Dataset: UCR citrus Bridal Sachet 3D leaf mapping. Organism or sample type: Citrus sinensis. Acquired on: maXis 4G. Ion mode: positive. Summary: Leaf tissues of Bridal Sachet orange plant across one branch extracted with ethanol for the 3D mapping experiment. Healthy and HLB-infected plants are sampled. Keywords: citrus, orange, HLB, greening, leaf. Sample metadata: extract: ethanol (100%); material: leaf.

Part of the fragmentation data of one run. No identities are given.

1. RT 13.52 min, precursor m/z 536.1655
medium (5 to 25%):
167.054, 225.042, 281.055, 359.028, 415.037, 505.100, 520.139
large (over 25%):
149.046, 299.060, 300.059, 344.976, 503.106, 519.137, 536.170

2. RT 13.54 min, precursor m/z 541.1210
small (up to 5%):
167.051, 299.067, 299.107, 302.062, 337.902, 346.969, 500.891, 505.097, 506.101, 521.141, 538.158
medium (5 to 25%):
301.058, 539.165
large (over 25%):
541.120

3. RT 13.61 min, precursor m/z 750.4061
small (up to 5%):
387.208, 505.202
medium (5 to 25%):
331.147, 471.152, 487.179, 693.349, 694.363, 695.346, 696.348, 712.378, 713.385
large (over 25%):
709.380, 710.383, 711.380

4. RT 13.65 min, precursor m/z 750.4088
small (up to 5%):
219.093, 331.146, 487.180, 694.353, 713.392
medium (5 to 25%):
693.350, 695.349, 712.382
large (over 25%):
709.382, 710.386, 711.381

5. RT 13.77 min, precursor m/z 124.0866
small (up to 5%):
121.964
large (over 25%):
124.086

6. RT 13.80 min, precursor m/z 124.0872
small (up to 5%):
123.071
medium (5 to 25%):
123.092, 124.033
large (over 25%):
123.964, 124.087

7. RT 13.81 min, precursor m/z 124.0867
small (up to 5%):
84.057
large (over 25%):
124.087

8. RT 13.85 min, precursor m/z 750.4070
small (up to 5%):
195.089, 219.100, 237.991, 241.203, 333.061, 555.211, 717.004, 727.405
medium (5 to 25%):
693.349, 695.344, 712.382
large (over 25%):
709.381, 710.388, 711.387

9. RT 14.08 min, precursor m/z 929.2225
medium (5 to 25%):
223.854, 225.051, 265.028, 284.038, 287.003, 355.070, 357.083, 359.030, 371.105, 372.098, 373.095, 420.962, 446.090
large (over 25%):
929.227

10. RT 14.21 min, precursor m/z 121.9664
small (up to 5%):
114.975
large (over 25%):
121.966

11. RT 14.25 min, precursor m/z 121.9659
medium (5 to 25%):
98.950
large (over 25%):
121.967

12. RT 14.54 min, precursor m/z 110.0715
medium (5 to 25%):
98.949, 100.005, 106.016
large (over 25%):
88.005, 91.001, 97.009, 110.069

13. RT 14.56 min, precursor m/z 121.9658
small (up to 5%):
103.954
large (over 25%):
121.966

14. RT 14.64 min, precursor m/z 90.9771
medium (5 to 25%):
78.999
large (over 25%):
88.006

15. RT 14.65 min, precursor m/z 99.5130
small (up to 5%):
87.977, 93.951
medium (5 to 25%):
79.001, 89.002, 98.010
large (over 25%):
88.006, 97.010

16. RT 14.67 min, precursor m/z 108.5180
medium (5 to 25%):
85.052, 87.008, 88.005, 96.011, 98.940, 100.016, 106.015, 107.007
large (over 25%):
98.014

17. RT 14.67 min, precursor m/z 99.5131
small (up to 5%):
78.074, 93.003, 94.899
medium (5 to 25%):
79.002, 88.005, 91.903, 92.950, 97.121, 98.006
large (over 25%):
97.010

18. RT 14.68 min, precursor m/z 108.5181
medium (5 to 25%):
97.011
large (over 25%):
82.932, 93.956, 95.011, 96.011, 98.016, 100.013

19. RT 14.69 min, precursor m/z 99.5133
small (up to 5%):
74.939, 83.994, 90.945
medium (5 to 25%):
78.999, 87.006, 89.004, 96.010, 97.055, 98.008
large (over 25%):
88.005, 97.010

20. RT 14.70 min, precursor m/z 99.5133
medium (5 to 25%):
80.998, 83.997, 89.003, 91.999
large (over 25%):
87.005, 88.006, 96.008, 97.011, 97.026, 98.008

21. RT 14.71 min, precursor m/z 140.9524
small (up to 5%):
131.974
medium (5 to 25%):
88.932, 96.972, 98.975, 100.946, 108.964, 111.951, 115.958, 116.973, 118.941, 118.971, 129.957, 131.939
large (over 25%):
140.950

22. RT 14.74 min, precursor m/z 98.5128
small (up to 5%):
79.003, 80.063, 86.910
medium (5 to 25%):
78.003, 95.011, 97.010
large (over 25%):
87.006, 96.010

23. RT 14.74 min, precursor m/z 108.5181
small (up to 5%):
88.954, 98.014, 105.011
medium (5 to 25%):
77.002, 78.001, 82.998, 95.016, 95.032, 97.011, 97.123, 99.012, 106.017
large (over 25%):
87.005, 96.010

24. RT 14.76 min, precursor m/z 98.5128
small (up to 5%):
77.003, 86.010, 90.949, 96.901
medium (5 to 25%):
78.001, 88.007, 89.941, 95.010, 97.009
large (over 25%):
87.005, 96.010

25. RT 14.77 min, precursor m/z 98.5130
medium (5 to 25%):
77.998, 86.006, 89.028, 89.948, 90.949, 92.948, 97.012
large (over 25%):
87.005, 96.012

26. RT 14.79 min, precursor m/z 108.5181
small (up to 5%):
88.951
medium (5 to 25%):
77.999, 86.008, 95.014, 96.124, 97.031, 98.015, 99.014, 105.016
large (over 25%):
87.005, 96.011, 106.034

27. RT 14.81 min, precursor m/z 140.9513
small (up to 5%):
90.951, 97.967
medium (5 to 25%):
97.951, 98.974, 108.961, 111.971, 113.962, 114.957, 117.938, 118.943, 121.958, 129.966, 136.953
large (over 25%):
140.949

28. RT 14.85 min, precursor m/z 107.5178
medium (5 to 25%):
90.902
large (over 25%):
86.007, 95.010, 104.025

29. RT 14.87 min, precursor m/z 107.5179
large (over 25%):
86.007, 87.006, 88.935, 89.941, 90.949, 99.948

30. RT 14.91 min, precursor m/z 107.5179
large (over 25%):
80.944, 85.986, 86.006, 87.007, 95.013

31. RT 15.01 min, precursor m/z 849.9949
small (up to 5%):
177.983, 278.844, 568.472, 672.675, 722.345, 774.960, 801.851, 808.583, 808.941, 840.781, 842.015
medium (5 to 25%):
809.006, 823.892
large (over 25%):
808.004
